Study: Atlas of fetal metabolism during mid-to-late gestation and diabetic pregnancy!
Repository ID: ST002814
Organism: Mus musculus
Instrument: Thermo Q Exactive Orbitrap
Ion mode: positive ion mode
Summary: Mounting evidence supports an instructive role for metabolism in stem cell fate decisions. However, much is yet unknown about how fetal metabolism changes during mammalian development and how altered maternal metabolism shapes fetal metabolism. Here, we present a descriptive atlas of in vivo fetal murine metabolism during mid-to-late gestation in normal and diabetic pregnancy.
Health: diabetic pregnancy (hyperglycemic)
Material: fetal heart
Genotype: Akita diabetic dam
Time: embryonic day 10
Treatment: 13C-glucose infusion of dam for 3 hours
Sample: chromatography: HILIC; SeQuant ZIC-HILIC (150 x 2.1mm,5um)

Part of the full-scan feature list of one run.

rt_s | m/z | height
1274 | 212.069 | 1.2e4
1274 | 216.048 | 6.7e3
1277 | 142.005 | 3.4e4
1277 | 145.019 | 1.6e4
1277 | 133.097 | 4.8e3
1281 | 195.982 | 3.5e4
1281 | 262.938 | 1.2e4
1281 | 126.077 | 6.0e3
1285 | 384.220 | 4.6e3
1288 | 178.968 | 2.0e4
1288 | 376.891 | 4.7e3
1291 | 163.032 | 1.3e4
1291 | 222.946 | 8.6e3
1291 | 154.086 | 4.8e3
1291 | 176.128 | 4.8e3
1295 | 212.179 | 3.5e4
1295 | 340.915 | 1.4e4
1295 | 294.055 | 1.1e4
1298 | 217.949 | 1.6e4
1298 | 214.939 | 9.1e3
1298 | 199.979 | 7.1e3
1298 | 124.041 | 5.7e3
1298 | 224.941 | 5.3e3
1305 | 171.088 | 5.5e3
1305 | 101.060 | 4.7e3
1309 | 198.001 | 2.3e4
1309 | 199.990 | 7.0e3
1309 | 321.911 | 6.7e3
1309 | 253.966 | 6.0e3
1309 | 174.947 | 5.1e3
1312 | 163.029 | 1.6e4
1312 | 156.002 | 1.1e4
1312 | 174.013 | 8.7e3
1312 | 118.050 | 5.4e3
1312 | 165.070 | 4.9e3
1312 | 108.081 | 4.8e3
1316 | 119.040 | 1.1e5
1316 | 123.040 | 6.6e4
1316 | 141.051 | 3.4e4
1316 | 199.996 | 2.3e4
1316 | 125.038 | 9.0e3
1316 | 201.973 | 7.2e3
1316 | 143.048 | 6.1e3
1319 | 212.059 | 5.6e4
1319 | 212.125 | 5.1e4
1319 | 254.063 | 7.2e3
1319 | 116.002 | 5.7e3
1323 | 212.176 | 4.2e4
1323 | 203.993 | 7.4e3
1323 | 144.043 | 5.0e3
1327 | 219.982 | 3.5e4
1327 | 180.044 | 3.3e4
1327 | 180.002 | 8.7e3
1327 | 263.960 | 6.7e3
1327 | 111.081 | 5.7e3
1327 | 217.007 | 5.2e3
1330 | 212.065 | 2.1e4
1330 | 274.943 | 1.0e4
1330 | 118.006 | 8.4e3
1330 | 114.055 | 7.7e3
1330 | 124.041 | 7.3e3
1330 | 164.091 | 6.8e3
1330 | 282.924 | 6.1e3
1330 | 359.920 | 5.8e3
1334 | 215.973 | 2.6e4
1334 | 173.017 | 1.9e4
1334 | 175.990 | 8.7e3
1334 | 139.029 | 7.8e3
1334 | 148.060 | 4.9e3
1334 | 536.163 | 4.8e3
1334 | 221.971 | 4.7e3
1334 | 205.118 | 4.5e3
1337 | 182.023 | 5.7e4
1337 | 260.997 | 1.2e4
1337 | 271.089 | 1.1e4
1337 | 162.045 | 9.6e3
1337 | 219.971 | 9.0e3
1337 | 245.019 | 7.7e3
1337 | 304.986 | 5.7e3
1337 | 259.962 | 5.6e3
1337 | 156.990 | 5.2e3
1337 | 137.025 | 5.2e3
1337 | 155.990 | 5.0e3
1337 | 258.928 | 4.8e3
1341 | 197.016 | 5.6e4
1341 | 166.046 | 5.5e4
1341 | 273.959 | 3.1e4
1341 | 174.001 | 1.8e4
1341 | 247.982 | 1.3e4
1341 | 212.985 | 5.7e3
1344 | 121.019 | 1.7e4
1344 | 196.966 | 1.1e4
1344 | 95.040 | 9.9e3
1344 | 159.007 | 5.8e3
1344 | 121.973 | 4.9e3
1344 | 110.060 | 4.8e3
1347 | 96.958 | 1.7e4
1347 | 250.993 | 1.6e4
1347 | 140.997 | 1.5e4
1347 | 173.128 | 1.4e4
